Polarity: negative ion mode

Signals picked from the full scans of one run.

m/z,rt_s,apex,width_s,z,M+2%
915.284,257,2.9e2,4,1,-
402.097,257,4.0e2,3,-,-
968.200,257,1.1e2,3,-,-
420.041,258,1.4e2,3,1,-
235.123,258,1.0e2,3,1,-
623.169,260,9.1e1,3,-,-
739.222,261,9.0e1,3,-,-
753.229,262,1.1e2,4,1,-
480.105,264,1.1e2,3,-,-
402.096,265,2.7e2,4,-,-
739.218,267,2.0e2,3,1,10
423.190,270,5.2e2,4,1,-
381.182,270,1.7e2,3,-,-
635.169,270,7.9e1,3,-,-
423.194,270,4.9e2,3,1,-
480.071,271,1.4e3,4,1,16
477.052,272,4.1e3,2,-,-
478.068,272,1.5e3,4,-,-
446.049,272,1.5e3,3,-,-
447.057,272,1.0e3,3,-,-
479.069,272,1.0e3,4,-,-
575.989,272,2.0e2,4,1,-
509.061,272,1.9e2,3,-,-
979.109,272,7.8e1,3,-,-
448.074,272,2.1e3,3,1,20
955.149,272,1.0e2,3,1,-
1008.067,272,8.6e1,3,1,-
547.020,272,8.3e1,2,-,-
464.078,273,6.5e2,4,1,19
916.184,273,9.6e1,3,-,-
431.196,274,8.3e2,3,1,-
530.116,274,3.1e2,3,1,-
392.092,275,1.1e2,3,-,-
931.261,276,5.3e2,3,1,18
677.087,277,6.0e2,4,1,25
1209.252,277,1.7e2,3,1,-
603.617,277,1.5e2,4,2,-
613.145,277,8.2e1,4,-,-
578.165,277,4.4e3,4,1,5
1155.332,277,1.8e3,3,1,21
676.083,277,6.1e2,4,-,-
675.127,277,2.1e2,3,-,-
640.161,277,2.1e2,4,1,-
1182.282,277,1.2e2,3,-,-
630.079,277,1.2e2,3,1,-
645.150,277,1.2e2,3,-,-
579.387,277,8.6e1,4,-,-
695.104,277,8.4e1,3,-,-
651.271,278,8.6e1,3,-,-
635.283,279,9.5e1,4,-,-
781.298,279,8.0e1,3,-,-
385.122,280,1.3e2,3,-,-
565.201,280,3.0e2,3,1,-
521.205,282,1.5e2,4,-,-
329.147,282,1.1e2,4,-,-
578.156,284,8.5e1,4,-,-
341.126,288,1.6e2,3,-,-
463.152,288,1.5e2,3,-,-
785.202,290,4.0e2,4,1,14
511.115,291,5.0e2,4,1,-
510.196,293,2.2e2,3,-,-
395.010,294,8.1e1,5,-,-
732.068,294,2.0e3,4,1,21
339.077,294,5.9e2,3,1,-
703.117,294,5.1e2,4,1,10
701.133,294,2.3e2,4,1,-
736.087,294,1.1e2,4,-,-
165.057,294,1.1e2,4,-,-
737.076,294,9.5e1,4,-,-
1073.151,294,8.4e1,3,-,-
223.049,295,2.1e3,2,-,-
677.139,295,1.5e3,4,1,21
224.070,295,6.2e2,4,1,-
439.002,295,4.0e2,4,1,14
133.017,295,4.0e2,4,-,-
179.074,295,3.3e2,4,-,-
730.062,295,3.2e2,5,-,-
731.066,295,3.1e2,5,-,-
208.041,295,3.1e2,4,-,-
115.006,295,1.8e2,4,-,-
223.297,295,1.5e2,3,-,-
149.026,295,1.4e2,4,1,-
517.142,295,1.3e2,4,-,-
222.057,295,1.2e2,4,-,-
728.077,295,9.5e1,3,-,-
717.097,295,9.5e1,4,-,-
223.520,295,9.3e1,2,-,-
455.048,295,8.5e1,5,-,-
484.000,295,3.3e2,5,1,-
427.104,295,2.9e2,4,1,-
456.009,295,1.6e2,5,-,-
401.131,295,1.0e2,4,1,-
561.131,295,9.1e1,4,-,-
731.058,296,2.7e2,5,-,-
945.278,298,1.3e3,4,1,15
577.164,298,1.3e2,4,1,-
733.064,299,1.7e2,4,-,-
1285.369,299,1.5e2,3,1,28
164.051,299,3.2e2,4,-,-
115.006,299,1.3e2,4,-,-
701.119,299,7.4e1,4,-,-
427.112,300,1.5e2,4,-,-
357.138,304,2.0e2,3,1,-
519.188,304,1.2e2,3,1,-
417.160,306,1.1e2,2,-,-
416.110,308,1.3e2,4,-,-
469.214,309,1.6e2,4,1,-
619.244,310,7.6e1,4,1,-
799.216,311,1.1e3,4,1,13
437.213,312,9.3e1,2,-,-
450.093,312,7.6e1,3,-,-
789.232,315,1.7e2,7,-,-
462.076,318,4.1e3,2,-,-
465.104,318,3.6e2,4,-,-
466.101,318,1.3e2,5,-,-
463.098,318,1.5e3,4,-,-
464.092,318,1.5e3,3,-,-
478.091,318,1.4e3,4,1,20
561.016,318,2.4e2,5,-,-
789.240,318,1.6e2,5,-,-
790.233,318,9.0e1,7,-,-
623.168,319,1.4e2,4,-,-
799.208,324,8.5e1,3,-,-
417.161,325,9.7e1,4,-,-
500.163,325,1.1e2,4,-,-
591.177,326,9.4e2,4,1,10
385.132,326,8.7e1,3,-,-
492.107,344,3.1e2,4,-,-
508.104,344,4.1e2,5,1,19
591.175,346,1.7e3,5,1,9
691.108,346,8.0e1,5,1,46
736.097,346,1.6e2,4,1,-
367.108,346,7.5e1,5,-,-
464.111,352,1.7e2,5,1,-
571.266,358,8.4e1,4,1,-
633.261,359,2.5e2,3,1,-
589.273,359,1.9e2,3,1,-
617.268,360,1.5e2,4,-,-
1110.388,360,1.5e2,4,1,-
573.283,360,1.4e2,4,1,-
547.050,360,1.0e2,5,-,-
575.033,361,4.8e2,7,-,-
479.124,361,4.3e2,6,-,-
953.235,361,3.3e2,4,1,40
480.115,361,2.3e2,6,-,-
1094.394,361,2.1e2,3,1,32
556.075,361,1.5e2,5,1,-
576.044,361,1.5e2,6,-,-
975.221,361,1.3e2,4,1,-
998.296,361,1.1e2,5,1,-
977.202,361,1.0e2,5,1,32
476.078,361,4.8e3,3,-,-
478.108,361,2.9e3,7,-,-
477.102,361,2.9e3,5,-,-
476.635,361,7.1e2,3,-,-
476.770,361,4.8e2,3,-,-
476.446,361,3.7e2,3,-,-
1006.151,361,3.0e2,4,1,42
577.032,361,1.1e2,7,-,-
529.030,361,9.8e1,5,-,-
494.111,362,3.4e2,8,-,-
477.664,362,9.5e1,5,-,-
546.081,362,7.3e1,5,-,-
576.036,363,1.3e2,6,-,-
492.106,364,1.7e3,8,1,-
495.112,364,8.2e1,8,-,-
591.184,366,7.3e1,9,-,-
591.177,373,1.9e2,7,1,-
640.112,380,8.3e1,7,-,-
623.201,390,2.7e2,7,1,11
601.271,401,2.1e2,8,-,-
645.261,401,3.3e2,9,1,13
602.277,402,7.9e1,9,-,-
444.141,409,1.1e2,8,-,-
444.148,410,9.5e1,4,-,-
479.255,412,1.6e2,10,-,-
530.092,538,3.0e2,9,1,-
485.291,776,8.7e1,12,-,-
485.288,806,9.8e1,29,-,-
485.292,811,9.8e1,14,-,-
144.927,910,8.0e1,91,-,-
216.860,912,7.5e1,21,-,-
395.265,914,2.3e2,7,1,-
395.268,925,9.0e1,7,1,-
199.856,928,1.2e2,72,-,-
479.378,933,1.5e2,8,1,-
116.927,934,4.3e2,160,-,-
199.858,936,1.1e2,4,-,-
627.449,938,1.5e2,11,-,-
381.287,939,1.2e2,6,1,-
117.930,939,1.1e2,98,-,-
451.339,943,7.3e1,13,-,-
355.163,951,8.1e1,7,-,-
409.279,952,1.2e2,6,-,-
465.345,956,7.6e1,16,-,-
965.805,957,8.7e1,16,-,-
453.341,959,1.4e2,5,-,-
451.340,960,8.9e1,11,-,-
966.802,963,7.8e1,17,-,-
409.282,964,1.5e2,5,1,-
